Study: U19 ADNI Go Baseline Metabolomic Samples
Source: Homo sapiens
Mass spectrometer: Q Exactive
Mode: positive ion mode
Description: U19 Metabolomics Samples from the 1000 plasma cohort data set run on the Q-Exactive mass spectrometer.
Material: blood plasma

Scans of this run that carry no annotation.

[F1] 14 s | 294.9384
62.982 (7), 80.948 (100), 82.945 (47), 90.977 (17), 114.066 (10), 120.003 (76), 158.964 (8), 159.998 (7), 165.001 (9), 169.985 (56), 177.024 (49), 177.061 (54), 178.065 (7), 181.008 (14)

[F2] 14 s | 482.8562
80.948 (100), 82.945 (29), 134.019 (13), 135.003 (5), 191.040 (95), 191.076 (29), 192.044 (5), 250.803 (6), 306.765 (7), 308.762 (22), 310.759 (8)

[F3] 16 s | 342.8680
80.948 (39), 82.945 (9), 90.977 (6), 152.070 (43), 162.050 (4), 164.029 (12), 169.986 (100), 226.045 (11)

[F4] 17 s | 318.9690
80.948 (76), 82.945 (20), 135.003 (9), 138.906 (13), 140.903 (8), 191.040 (5), 203.052 (100), 204.056 (6)

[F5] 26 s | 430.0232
50.060 (6), 51.016 (5), 70.024 (6), 80.948 (12), 104.993 (18), 116.992 (13), 120.962 (8), 147.105 (7), 170.911 (7), 196.034 (81), 197.038 (12), 221.003 (17), 372.066 (100), 373.071 (19)

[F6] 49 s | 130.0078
72.938 (9), 77.999 (10), 84.045 (12), 84.081 (8), 87.004 (100), 88.005 (12), 88.024 (6), 88.953 (5), 96.010 (10), 97.008 (19), 107.951 (9), 113.964 (82), 120.024 (5), 125.961 (7)

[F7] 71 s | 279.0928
70.029 (3), 80.948 (14), 82.945 (6), 90.977 (4), 120.081 (9), 125.079 (2), 149.023 (3), 164.920 (4), 166.086 (6), 201.046 (2), 219.057 (25), 220.060 (2), 235.107 (5), 279.093 (100)

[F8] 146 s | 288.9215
59.926 (5), 81.011 (5), 84.945 (5), 86.074 (4), 90.977 (100), 94.978 (4), 98.897 (7), 123.117 (6), 140.036 (5), 164.921 (15), 169.085 (5), 220.935 (31), 272.829 (5)

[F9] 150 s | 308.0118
53.926 (5), 65.004 (5), 67.889 (5), 80.948 (12), 90.977 (8), 104.934 (6), 120.003 (56), 240.024 (46), 241.982 (6), 262.006 (100), 263.010 (12), 278.995 (6)

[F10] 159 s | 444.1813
126.128 (100), 127.131 (19), 379.180 (20), 380.184 (9)

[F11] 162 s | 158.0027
55.935 (44), 72.081 (24), 72.938 (20), 78.998 (16), 90.977 (42), 97.008 (45), 98.097 (16), 106.992 (91), 113.964 (99), 125.002 (100), 128.951 (60), 131.974 (39), 135.945 (28), 146.961 (17)

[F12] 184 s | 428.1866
90.977 (6), 126.128 (100), 127.131 (19), 428.186 (6)

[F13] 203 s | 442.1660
90.977 (8), 110.060 (4), 140.107 (100), 141.110 (25), 376.152 (4), 393.160 (11), 394.162 (6)

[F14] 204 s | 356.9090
74.097 (5), 80.948 (10), 82.945 (5), 90.977 (100), 96.922 (7), 100.020 (5), 132.141 (5), 164.920 (10), 218.178 (7), 220.934 (58), 265.757 (5), 269.129 (7), 288.921 (19), 318.047 (6)

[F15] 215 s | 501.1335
62.982 (15), 89.060 (4), 90.977 (5), 104.993 (19), 116.992 (10), 118.972 (5), 159.003 (10), 221.003 (11), 325.102 (100), 326.105 (24), 501.133 (11)

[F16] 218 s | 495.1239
50.959 (6), 91.886 (16), 167.204 (7), 191.228 (7), 203.059 (11), 227.022 (22), 236.780 (8), 313.876 (8), 319.094 (53), 320.096 (9), 337.095 (100), 338.098 (12), 355.105 (39), 373.004 (8)

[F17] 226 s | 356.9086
80.948 (12), 82.945 (6), 90.977 (100), 96.132 (5), 128.953 (5), 137.893 (5), 164.920 (8), 214.122 (6), 220.934 (59), 288.922 (23), 316.701 (5), 348.738 (5), 350.692 (6), 353.827 (6)

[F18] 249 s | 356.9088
58.977 (4), 63.073 (5), 64.978 (4), 80.948 (9), 85.063 (4), 90.977 (100), 96.922 (10), 103.871 (5), 146.850 (5), 164.921 (7), 215.749 (5), 220.934 (74), 288.921 (20)

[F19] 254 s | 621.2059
85.074 (4), 283.222 (4), 309.277 (5), 325.102 (5), 341.076 (100), 342.079 (27), 359.077 (33), 360.081 (6), 371.185 (5), 612.846 (5)

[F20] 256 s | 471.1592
62.982 (12), 104.992 (13), 116.992 (5), 118.972 (79), 120.987 (5), 159.003 (6), 167.044 (4), 178.992 (21), 221.003 (9), 295.128 (100), 296.131 (22), 309.143 (6), 471.160 (9)

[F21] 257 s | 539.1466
62.982 (41), 104.992 (33), 118.972 (100), 120.987 (13), 159.003 (15), 167.085 (12), 178.993 (26), 200.974 (14), 287.066 (17), 295.128 (83), 296.131 (25), 315.156 (14), 337.137 (17), 471.160 (20)

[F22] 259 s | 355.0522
82.945 (7), 90.977 (30), 118.972 (6), 167.085 (8), 220.934 (17), 287.065 (100), 288.068 (19), 288.921 (9)

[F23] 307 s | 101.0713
56.966 (9), 59.061 (100), 60.045 (26), 61.040 (5), 74.097 (7), 79.018 (5), 101.071 (5)

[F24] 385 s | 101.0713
59.061 (100), 60.045 (14), 101.071 (5)

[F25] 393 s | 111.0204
70.066 (10), 77.999 (9), 83.061 (5), 87.004 (100), 88.005 (71), 89.002 (29), 96.010 (8), 97.010 (38), 98.008 (17)

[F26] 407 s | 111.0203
69.045 (11), 70.066 (18), 71.061 (6), 77.999 (7), 83.061 (7), 87.004 (100), 88.005 (91), 89.002 (36), 93.045 (4), 96.010 (10), 97.010 (51), 98.008 (21)

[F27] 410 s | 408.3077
81.019 (100), 90.977 (11), 94.027 (36), 136.073 (10), 150.089 (17), 164.104 (12), 178.120 (15), 192.136 (14), 206.151 (11), 221.175 (22), 236.162 (10), 250.177 (81), 251.181 (15), 266.172 (21)

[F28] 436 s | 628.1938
73.047 (59), 91.058 (100), 167.055 (12), 223.063 (59), 224.062 (13), 225.042 (28), 281.051 (14), 285.009 (57), 286.010 (13), 299.062 (50), 355.069 (94), 356.069 (29), 359.028 (19), 371.101 (31)

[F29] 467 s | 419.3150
57.071 (26), 71.086 (50), 85.102 (31), 149.023 (100), 150.026 (7)

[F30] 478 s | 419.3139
57.071 (28), 71.086 (58), 85.102 (32), 149.023 (100), 150.027 (10), 321.159 (4)

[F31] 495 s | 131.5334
88.005 (100), 89.002 (43), 97.010 (49), 98.008 (23), 100.014 (4), 111.020 (5), 115.964 (42), 116.972 (5), 117.960 (19)

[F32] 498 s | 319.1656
90.977 (11), 184.889 (45), 213.113 (2), 252.876 (6), 319.166 (100)

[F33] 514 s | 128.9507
77.999 (8), 86.007 (6), 87.004 (100), 96.010 (10), 111.969 (5), 113.964 (72)
